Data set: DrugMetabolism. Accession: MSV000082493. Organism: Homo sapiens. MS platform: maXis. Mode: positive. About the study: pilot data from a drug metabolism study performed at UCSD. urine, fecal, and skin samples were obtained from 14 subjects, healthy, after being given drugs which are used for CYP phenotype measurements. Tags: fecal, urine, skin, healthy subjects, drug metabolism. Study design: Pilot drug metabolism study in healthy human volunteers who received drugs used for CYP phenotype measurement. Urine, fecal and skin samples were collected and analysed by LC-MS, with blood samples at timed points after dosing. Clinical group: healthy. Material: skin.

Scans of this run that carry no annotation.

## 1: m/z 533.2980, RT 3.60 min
213.1093(18.2) 231.1208(20.8) 359.2062(20.2) 373.2221(32.1) 387.1950(18.0) 515.2890(29.5) 531.2590(47.4) 531.2936(42.5) 531.3573(16.6) 533.3060(100.0)

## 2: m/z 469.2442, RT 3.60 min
81.0633(4.6) 227.1274(4.0) 261.1080(10.7) 431.2451(4.0) 451.2268(3.8) 466.2462(15.6) 467.2231(13.7) 467.2601(26.5) 467.2912(10.9) 469.2409(100.0)

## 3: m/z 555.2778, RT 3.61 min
227.1316(16.9) 245.1432(11.6) 249.1473(10.5) 267.1568(11.3) 552.2944(13.4) 552.3226(12.6) 553.2621(19.7) 553.2958(39.3) 553.3460(17.2) 555.2764(100.0)

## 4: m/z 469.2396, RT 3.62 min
227.1210(4.0) 261.1079(3.6) 283.1557(3.2) 312.1508(3.5) 449.2382(4.5) 451.2708(4.6) 453.2495(2.9) 467.2151(5.4) 467.2621(24.7) 469.2405(100.0)

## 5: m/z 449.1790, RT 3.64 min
181.0818(7.8) 227.1273(7.9) 245.1342(11.3) 259.1627(7.2) 393.0997(7.3) 411.2260(11.2) 429.2567(9.6) 430.2540(7.8) 447.2326(42.8) 449.1807(100.0)

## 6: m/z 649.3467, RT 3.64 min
227.1285(20.2) 333.1635(7.2) 337.1053(100.0) 338.1091(17.2) 365.1317(5.5) 415.2368(7.3) 447.2245(5.9) 461.2352(5.5) 647.3430(13.8) 649.3550(11.3)

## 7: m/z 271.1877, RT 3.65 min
81.0663(12.2) 95.0806(7.6) 97.0594(7.2) 127.0809(5.1) 157.0856(6.4) 166.0801(7.9) 214.0816(5.5) 237.1910(8.0) 251.1970(7.1) 271.1897(100.0)

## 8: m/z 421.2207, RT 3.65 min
167.0992(9.4) 203.1035(8.0) 209.1614(7.7) 211.0914(15.2) 234.1105(6.9) 240.2342(8.0) 263.1545(7.7) 411.2225(7.8) 419.2428(83.1) 421.2191(100.0)

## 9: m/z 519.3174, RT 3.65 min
125.0938(29.6) 135.1154(22.3) 245.1428(24.5) 261.1059(34.7) 307.1474(30.9) 374.2280(22.6) 387.2412(21.3) 501.3110(30.9) 517.2430(50.6) 517.2819(100.0)

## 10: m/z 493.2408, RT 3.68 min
233.0783(2.8) 249.1084(9.0) 281.1492(2.3) 296.1189(2.4) 305.1378(6.2) 315.1609(3.9) 477.2479(2.2) 490.2455(3.5) 491.2644(17.8) 493.2403(100.0)

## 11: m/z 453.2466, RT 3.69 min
193.1210(2.5) 209.1151(7.2) 225.1113(2.9) 227.1262(2.7) 243.1529(3.3) 249.1374(3.3) 433.2618(2.4) 450.2539(2.5) 451.2682(22.3) 453.2474(100.0)

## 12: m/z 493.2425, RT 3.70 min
149.0959(9.8) 249.1113(28.0) 283.0846(9.1) 355.2000(9.6) 369.1845(12.1) 473.2921(11.7) 490.2554(22.9) 491.2602(56.6) 491.2958(37.2) 493.2418(100.0)

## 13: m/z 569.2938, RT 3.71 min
227.1270(7.3) 265.1352(3.1) 395.2043(6.2) 409.1884(3.5) 555.2811(4.0) 566.3038(3.6) 566.3741(9.9) 567.3098(14.2) 567.3655(5.2) 569.2921(100.0)

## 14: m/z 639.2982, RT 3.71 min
205.1192(5.8) 291.1489(4.9) 337.1134(8.9) 353.1906(9.3) 366.1431(5.7) 437.2217(6.3) 636.3744(9.6) 637.3015(14.0) 637.3876(20.9) 639.2987(100.0)

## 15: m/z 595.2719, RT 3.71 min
227.1265(18.5) 323.1808(10.5) 337.1021(14.3) 451.2251(10.4) 477.2260(10.0) 592.2997(12.8) 592.3536(16.6) 593.2837(55.2) 593.3275(98.9) 595.2753(100.0)

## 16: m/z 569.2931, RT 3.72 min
171.1026(2.6) 227.1280(3.7) 251.1198(3.8) 381.1802(4.4) 553.3324(2.9) 566.3192(2.9) 566.3723(7.4) 567.3130(16.1) 567.3575(3.3) 569.2929(100.0)

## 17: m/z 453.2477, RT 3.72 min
149.0542(2.2) 183.1337(2.1) 227.1347(2.4) 265.1375(2.8) 267.1247(1.9) 267.1638(1.7) 334.1051(1.7) 433.2592(2.4) 451.2624(12.9) 453.2478(100.0)

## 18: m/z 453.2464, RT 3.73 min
163.0672(1.4) 183.1013(1.4) 189.0930(1.8) 211.0959(1.6) 227.1271(4.5) 267.1184(1.4) 450.2588(1.3) 451.2337(10.4) 451.2658(11.6) 453.2471(100.0)

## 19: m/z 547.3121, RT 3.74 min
227.1264(45.7) 233.0793(29.7) 337.1047(100.0) 341.2018(27.0) 359.2031(26.5) 387.1962(25.3) 387.2371(31.4) 511.2988(26.5) 529.2996(61.7) 545.2679(35.4)

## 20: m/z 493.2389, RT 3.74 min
141.0876(8.1) 163.0717(7.0) 259.1553(6.5) 279.1218(6.6) 321.1699(6.3) 490.2831(7.1) 491.2264(12.4) 491.2695(20.4) 491.2949(17.8) 493.2411(100.0)

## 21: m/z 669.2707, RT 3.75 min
337.1052(31.9) 353.1955(14.1) 478.2787(8.4) 609.2505(16.6) 666.3207(12.1) 666.3906(10.9) 667.3279(39.0) 667.3936(13.4) 667.4652(9.4) 669.2744(100.0)

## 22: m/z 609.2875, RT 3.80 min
293.1778(2.9) 337.1011(6.9) 365.1381(6.2) 421.1834(4.6) 423.1942(3.5) 606.3352(3.1) 607.2677(4.5) 607.3093(9.3) 607.3477(5.9) 609.2871(100.0)

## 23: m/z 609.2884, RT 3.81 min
209.0718(3.7) 267.1557(2.6) 337.1034(7.5) 365.1390(6.2) 421.1790(4.1) 422.1845(3.6) 435.1965(3.1) 606.3164(3.7) 607.3105(14.8) 609.2879(100.0)

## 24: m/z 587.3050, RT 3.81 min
227.1273(26.0) 338.1070(10.3) 383.2062(8.7) 399.2003(8.7) 413.2192(12.4) 415.2296(11.7) 569.2979(20.2) 570.3031(16.4) 584.3121(100.0) 585.3197(22.4)

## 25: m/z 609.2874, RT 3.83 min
293.1714(5.1) 337.1044(12.7) 339.1166(4.8) 365.1361(8.3) 421.1806(7.8) 423.1787(4.9) 606.3302(11.2) 607.2733(11.2) 607.3405(30.1) 609.2858(100.0)

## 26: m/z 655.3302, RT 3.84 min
337.1054(17.6) 337.1990(4.4) 337.2375(3.8) 338.1096(17.8) 339.1716(5.1) 365.1321(4.6) 415.2402(3.6) 652.3555(6.1) 653.3147(20.3) 655.3303(100.0)

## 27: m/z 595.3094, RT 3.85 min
349.2057(3.7) 351.1701(3.6) 351.2123(15.1) 407.2026(4.6) 435.2036(3.8) 592.2953(6.2) 592.4108(4.6) 593.2897(9.5) 593.3284(13.7) 595.3082(100.0)

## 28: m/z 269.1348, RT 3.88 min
85.0560(4.4) 129.0527(6.6) 149.0971(4.6) 179.0370(4.2) 189.1158(5.6) 202.0860(4.2) 223.0426(4.4) 232.2173(6.7) 267.1674(5.3) 269.1355(100.0)

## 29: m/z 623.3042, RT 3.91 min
331.9512(2.2) 393.9685(2.3) 435.1971(3.1) 437.2150(3.7) 475.9983(2.4) 477.9854(2.9) 540.0043(12.4) 558.0136(4.2) 621.3292(4.8) 623.3033(100.0)

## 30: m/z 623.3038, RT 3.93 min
245.9351(10.2) 289.9397(8.8) 365.1349(8.6) 393.9652(10.5) 475.9893(11.9) 477.9889(15.5) 540.0063(60.8) 558.0157(16.9) 621.4158(22.3) 623.3030(100.0)

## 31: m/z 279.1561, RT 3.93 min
107.0819(5.5) 111.0400(2.9) 127.1046(3.3) 141.0920(4.3) 153.0849(2.7) 234.1431(2.7) 261.1802(3.8) 262.2255(3.8) 277.1713(10.3) 279.1568(100.0)

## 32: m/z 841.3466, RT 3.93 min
227.1277(4.7) 279.1814(3.5) 661.2743(3.9) 721.3027(8.6) 781.3242(20.8) 782.3362(5.3) 838.4388(5.9) 839.4124(9.4) 839.5076(4.2) 841.3460(100.0)

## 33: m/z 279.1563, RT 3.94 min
81.0654(5.8) 95.0801(6.3) 121.0950(4.2) 123.1167(3.5) 129.0656(4.0) 136.1124(3.6) 151.1125(4.2) 203.0963(3.4) 277.1780(6.7) 279.1574(100.0)

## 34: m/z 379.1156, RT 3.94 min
107.0824(4.1) 167.1400(4.6) 203.1418(5.4) 217.1202(4.5) 223.1686(5.0) 261.1436(3.9) 263.1513(4.0) 377.1949(12.5) 377.2338(13.3) 379.1162(100.0)

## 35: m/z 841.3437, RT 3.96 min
475.2647(4.8) 493.2458(5.1) 721.3028(12.3) 722.3152(6.6) 781.3109(12.3) 782.3173(5.9) 838.3859(5.9) 838.4608(9.0) 839.4363(10.8) 841.3436(100.0)

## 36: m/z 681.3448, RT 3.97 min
184.0727(24.8) 227.1279(13.2) 337.1035(63.6) 338.1065(13.0) 365.1366(63.7) 366.1409(25.4) 679.3252(11.6) 679.3718(19.5) 679.4640(23.8) 681.3434(100.0)

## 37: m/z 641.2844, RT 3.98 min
227.1289(10.9) 337.1025(6.9) 453.1831(24.6) 454.1885(7.7) 471.1926(11.5) 472.1806(6.4) 638.3274(8.6) 638.3902(7.3) 639.3326(25.3) 641.2833(100.0)

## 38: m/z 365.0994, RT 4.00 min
123.0407(20.6) 125.0878(17.2) 162.9747(32.5) 180.9834(29.7) 207.0286(16.3) 243.0901(26.8) 327.2391(19.1) 336.1943(19.1) 363.1735(37.3) 363.2120(100.0)

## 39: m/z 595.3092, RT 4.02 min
279.1264(7.7) 279.1923(10.6) 335.2191(9.3) 337.1039(14.2) 435.2346(7.6) 592.3101(18.3) 592.3547(12.3) 592.4126(15.4) 593.3242(65.2) 595.3121(100.0)

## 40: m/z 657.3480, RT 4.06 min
189.1138(22.3) 227.1268(54.2) 397.2232(37.1) 415.2317(46.5) 469.2440(100.0) 470.2464(25.7) 621.3270(32.6) 622.3325(22.3) 639.3422(51.8) 655.3340(25.6)

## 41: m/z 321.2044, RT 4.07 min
133.0613(8.3) 155.0295(7.1) 167.1064(5.2) 176.1049(5.2) 177.0897(5.5) 222.1096(6.9) 259.1686(7.4) 301.3025(5.2) 319.1874(14.3) 321.2032(100.0)

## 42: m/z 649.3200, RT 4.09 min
335.2191(100.0) 336.2213(24.2) 337.1039(64.4) 337.2309(14.6) 338.1090(13.9) 338.2346(4.4) 647.3475(7.8) 649.3184(77.0)

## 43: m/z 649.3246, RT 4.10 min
335.2208(64.6) 336.2200(10.4) 337.1046(100.0) 337.1834(6.5) 337.2352(7.8) 338.1115(16.1) 339.2465(5.5) 647.3418(9.4) 647.4152(7.0) 649.3231(24.9)

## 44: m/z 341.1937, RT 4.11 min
79.0501(6.8) 105.0287(7.8) 163.0733(37.0) 181.0834(6.0) 189.1149(8.1) 195.1868(5.8) 325.2021(10.2) 339.1068(10.3) 339.2488(35.0) 341.1947(100.0)

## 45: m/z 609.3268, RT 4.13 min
299.2538(4.9) 337.1040(6.3) 426.3207(12.0) 427.3156(4.1) 444.3341(5.4) 606.3348(6.7) 607.3088(25.0) 607.3406(21.5) 607.3818(10.9) 609.3231(100.0)

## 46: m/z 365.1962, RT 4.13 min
187.1410(9.1) 211.1053(8.6) 219.1068(11.3) 249.1072(10.3) 249.1425(15.8) 297.1172(10.9) 347.1812(14.4) 363.1781(28.2) 363.2139(57.4) 365.1941(100.0)

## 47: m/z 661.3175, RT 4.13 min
337.1015(20.2) 347.1890(15.3) 349.1609(9.5) 349.2031(12.4) 351.1853(12.9) 351.2136(19.4) 365.1342(10.4) 641.3436(13.2) 659.3863(36.8) 661.3206(100.0)

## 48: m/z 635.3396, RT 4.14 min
227.1284(3.9) 249.1091(3.3) 323.1759(3.5) 337.0995(8.0) 365.1371(4.0) 409.2245(3.9) 632.3280(5.1) 633.3546(18.0) 633.4208(11.2) 635.3405(100.0)

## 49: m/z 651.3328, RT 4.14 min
335.2159(8.5) 337.1050(100.0) 338.1078(23.1) 649.3518(4.5) 651.3359(16.5)

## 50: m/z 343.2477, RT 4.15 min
105.0294(31.4) 125.0909(30.4) 127.1077(18.7) 136.9174(10.6) 143.1033(12.8) 163.0736(100.0) 164.0741(13.0) 305.2084(12.1) 325.1978(17.6) 343.2477(45.3)

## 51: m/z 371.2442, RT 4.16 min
125.0941(10.1) 127.1081(8.8) 149.0573(100.0) 171.0995(5.3) 189.1115(7.2) 371.2435(21.0)

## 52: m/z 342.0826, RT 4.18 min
105.0295(100.0) 149.0571(96.4) 150.0606(8.8) 163.0717(14.5) 238.9992(12.1) 265.0122(15.3) 283.0258(94.5) 284.0275(8.2) 285.0254(13.1) 342.0817(12.8)

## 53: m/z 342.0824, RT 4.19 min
105.0291(90.1) 149.0569(100.0) 163.0733(25.3) 239.0038(15.0) 265.0114(14.0) 267.0166(11.2) 281.0316(11.4) 283.0258(64.6) 285.0267(19.3) 342.0797(11.1)

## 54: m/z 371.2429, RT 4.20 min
97.0975(2.8) 125.0930(21.3) 127.1091(13.9) 149.0549(8.5) 171.1005(4.5) 189.1109(14.0) 227.1257(5.8) 319.1107(2.6) 369.2599(3.0) 371.2433(100.0)

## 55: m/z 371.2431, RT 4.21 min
97.0977(4.0) 125.0925(11.9) 127.1087(10.3) 135.0768(1.6) 165.0515(1.6) 171.0984(2.8) 189.1119(18.1) 227.1297(6.0) 348.0082(1.4) 371.2431(100.0)

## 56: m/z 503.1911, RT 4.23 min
149.0567(100.0) 150.0591(7.1) 193.0857(18.4) 194.0872(5.6) 233.0764(6.6) 337.1288(8.7) 501.2816(12.1)

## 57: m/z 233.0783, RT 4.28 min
95.0089(5.3) 105.0294(14.7) 106.0066(7.3) 137.0538(7.3) 172.0627(5.5) 188.0841(7.0) 204.1772(5.5) 209.0655(7.3) 231.0482(5.3) 233.0763(100.0)

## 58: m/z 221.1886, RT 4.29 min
81.0701(9.3) 99.0736(9.3) 121.0967(14.8) 133.1047(11.7) 136.1339(12.8) 137.1329(9.0) 163.0945(9.0) 179.1047(10.0) 203.1809(15.5) 221.1909(100.0)

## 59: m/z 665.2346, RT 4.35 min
337.1057(73.2) 337.2279(5.6) 338.1093(17.8) 351.1201(100.0) 352.1273(34.4) 365.1452(5.0) 662.3900(4.5) 663.3582(8.5) 663.4133(9.4)

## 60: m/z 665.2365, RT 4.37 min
333.2067(10.3) 335.2182(12.2) 337.1023(95.8) 338.1096(29.9) 351.1217(100.0) 352.1230(22.6) 662.3787(17.2) 663.3380(27.2) 663.3776(26.2) 663.4416(12.9)

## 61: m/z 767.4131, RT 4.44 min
353.1938(9.2) 449.2514(12.4) 450.2732(10.1) 452.2642(11.0) 763.4229(17.2) 764.3937(13.3) 764.4328(16.6) 764.4684(15.3) 765.4465(36.5) 767.4187(100.0)

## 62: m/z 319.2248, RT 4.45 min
101.9581(10.3) 191.1816(8.6) 221.1509(10.6) 242.1080(9.3) 265.1656(9.0) 280.1617(11.3) 289.3524(10.0) 297.6855(8.6) 317.2089(30.2) 319.2212(100.0)

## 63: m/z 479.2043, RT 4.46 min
291.2033(2.7) 293.2102(2.6) 297.7054(2.8) 315.1931(2.8) 345.2382(2.9) 461.2917(3.1) 461.3600(2.4) 477.2460(3.0) 477.2916(10.8) 479.2059(100.0)

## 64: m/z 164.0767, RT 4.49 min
105.0297(100.0) 106.0302(6.1) 164.0751(31.1)

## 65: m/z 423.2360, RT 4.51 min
265.2568(3.5) 282.2855(4.0) 322.3077(12.6) 323.3181(6.1) 326.2633(6.5) 404.2045(3.9) 407.2899(5.1) 421.1682(12.4) 421.2583(14.5) 423.2356(100.0)

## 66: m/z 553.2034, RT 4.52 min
149.0599(5.8) 193.0843(3.8) 333.0965(8.1) 550.3060(2.9) 550.3533(2.3) 550.6313(2.3) 551.2720(2.8) 551.3193(10.8) 551.5665(3.6) 553.2034(100.0)

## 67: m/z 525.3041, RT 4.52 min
89.0546(15.2) 123.1154(7.0) 133.0823(10.6) 289.2104(8.7) 487.3088(7.2) 507.3340(12.4) 522.3159(14.8) 523.2861(17.8) 523.3229(34.0) 525.3014(100.0)

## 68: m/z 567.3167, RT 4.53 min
321.2380(6.5) 379.2132(6.4) 402.3195(6.3) 403.3302(6.8) 564.3229(7.9) 564.3627(8.6) 565.2181(6.4) 565.2960(88.7) 565.3603(27.1) 567.3129(100.0)

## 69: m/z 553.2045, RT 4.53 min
149.0590(2.0) 177.1100(2.0) 333.0936(3.9) 388.3062(5.8) 431.1686(1.7) 550.3105(2.0) 550.3398(2.1) 551.3172(11.6) 551.6548(6.3) 553.2041(100.0)

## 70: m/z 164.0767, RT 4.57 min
105.0294(100.0) 106.0332(9.7) 164.0767(21.9)

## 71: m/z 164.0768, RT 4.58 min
105.0296(100.0) 106.0333(12.3) 164.0761(29.6)

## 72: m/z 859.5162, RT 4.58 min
89.0569(2.4) 133.0831(3.0) 177.1109(1.9) 247.2102(2.0) 291.2331(1.7) 827.5107(1.5) 855.5667(2.3) 857.0349(14.7) 857.5366(13.9) 859.5134(100.0)

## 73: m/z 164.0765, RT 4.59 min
105.0292(100.0) 106.0327(10.3) 164.0762(31.6)

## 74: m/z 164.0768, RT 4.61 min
105.0295(100.0) 106.0326(11.7) 164.0759(34.1)

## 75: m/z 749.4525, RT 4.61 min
89.0543(3.7) 133.0840(6.5) 177.1094(4.1) 221.1342(2.8) 247.2058(2.4) 291.2309(2.8) 746.4382(3.9) 746.9675(13.8) 747.4694(12.0) 749.4484(100.0)

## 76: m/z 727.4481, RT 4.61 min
89.0545(20.4) 133.0824(51.6) 177.1094(37.8) 221.1385(27.1) 243.1526(16.4) 291.2327(19.0) 469.3510(16.6) 724.4214(24.3) 724.9559(100.0) 725.4578(67.1)

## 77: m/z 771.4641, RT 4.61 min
89.0551(2.2) 133.0829(6.8) 177.1110(3.6) 221.1404(2.2) 254.1467(2.7) 291.2300(3.4) 768.4465(3.7) 768.9811(18.1) 769.4850(14.1) 771.4603(100.0)

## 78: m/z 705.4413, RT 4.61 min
365.1365(100.0) 366.1395(20.6)

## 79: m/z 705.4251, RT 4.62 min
365.1360(100.0) 366.1396(18.0) 702.9435(8.6) 703.4457(6.2) 705.4220(69.6)

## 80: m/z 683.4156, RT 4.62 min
89.0544(3.0) 133.0826(5.9) 177.1102(4.3) 221.1386(2.5) 291.2315(3.2) 365.1369(3.4) 366.1418(3.3) 680.9297(10.5) 681.4333(7.8) 683.4084(100.0)

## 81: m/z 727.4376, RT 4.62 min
89.0556(2.7) 133.0838(4.8) 144.0719(2.3) 177.1084(3.6) 221.1416(2.0) 469.3527(4.0) 724.4216(2.1) 724.9578(11.9) 725.4586(7.6) 727.4356(100.0)

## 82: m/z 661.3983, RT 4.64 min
89.0560(3.6) 133.0825(6.2) 177.1112(4.4) 221.1369(2.8) 291.2319(3.0) 365.1332(2.5) 658.3865(2.9) 658.9172(7.0) 659.4156(7.3) 661.3945(100.0)

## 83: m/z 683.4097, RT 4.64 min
89.0565(2.9) 133.0827(4.0) 177.1097(4.1) 199.1247(1.8) 221.1348(2.2) 365.1410(2.9) 680.4006(2.4) 680.9271(9.8) 681.4299(8.2) 683.4098(100.0)

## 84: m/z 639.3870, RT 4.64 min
89.0556(2.7) 133.0828(5.3) 177.1101(3.8) 221.1388(1.8) 291.2306(3.0) 636.3693(2.9) 636.9024(5.9) 637.3605(2.5) 637.4005(4.3) 639.3830(100.0)

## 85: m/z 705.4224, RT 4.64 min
89.0537(3.1) 133.0826(4.1) 177.1118(4.5) 291.2322(2.9) 365.1361(10.5) 366.1413(2.4) 702.4207(2.3) 702.9433(15.2) 703.4423(8.5) 705.4203(100.0)

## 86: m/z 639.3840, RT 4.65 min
133.0833(7.6) 177.1103(5.6) 188.1030(3.0) 221.1427(4.0) 247.2091(3.2) 291.2344(4.2) 636.9028(6.4) 637.3568(5.8) 637.4045(6.0) 639.3817(100.0)

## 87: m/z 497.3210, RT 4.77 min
85.0965(3.3) 89.0548(8.6) 133.0828(10.3) 177.1111(7.9) 199.1244(2.0) 327.2035(3.3) 486.8319(2.0) 494.3093(2.0) 495.3886(4.0) 497.3200(100.0)

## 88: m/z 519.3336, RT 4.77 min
517.3718(100.0) 519.3329(41.2)

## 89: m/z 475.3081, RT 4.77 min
473.3452(100.0) 475.3061(38.4)

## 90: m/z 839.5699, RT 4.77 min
835.6198(2.0) 836.6215(1.1) 837.5054(0.6) 837.5626(1.1) 839.5696(100.0)

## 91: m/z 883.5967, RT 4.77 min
879.5814(0.5) 879.6409(1.7) 880.6474(1.0) 881.5895(0.5) 883.5959(100.0)

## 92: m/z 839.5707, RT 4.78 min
835.6232(1.2) 836.6216(0.9) 837.5493(0.8) 839.5699(100.0)

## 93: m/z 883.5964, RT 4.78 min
879.6407(1.8) 880.6462(0.9) 881.5870(0.7) 883.5960(100.0)

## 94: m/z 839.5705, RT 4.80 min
835.6196(1.1) 836.6219(0.9) 837.5496(0.7) 839.5697(100.0)

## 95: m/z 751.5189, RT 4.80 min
749.5051(0.9) 751.5176(100.0)

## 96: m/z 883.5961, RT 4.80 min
133.0817(0.6) 879.6449(1.6) 880.6508(0.9) 883.5957(100.0)

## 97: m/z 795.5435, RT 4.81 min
791.5916(0.9) 795.5443(100.0)

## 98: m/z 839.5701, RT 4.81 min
835.6197(1.2) 836.6194(0.6) 839.5704(100.0)

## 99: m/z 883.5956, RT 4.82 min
879.6476(1.8) 880.6473(1.2) 883.5959(100.0)

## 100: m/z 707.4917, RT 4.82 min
704.5435(0.6) 707.4913(100.0)
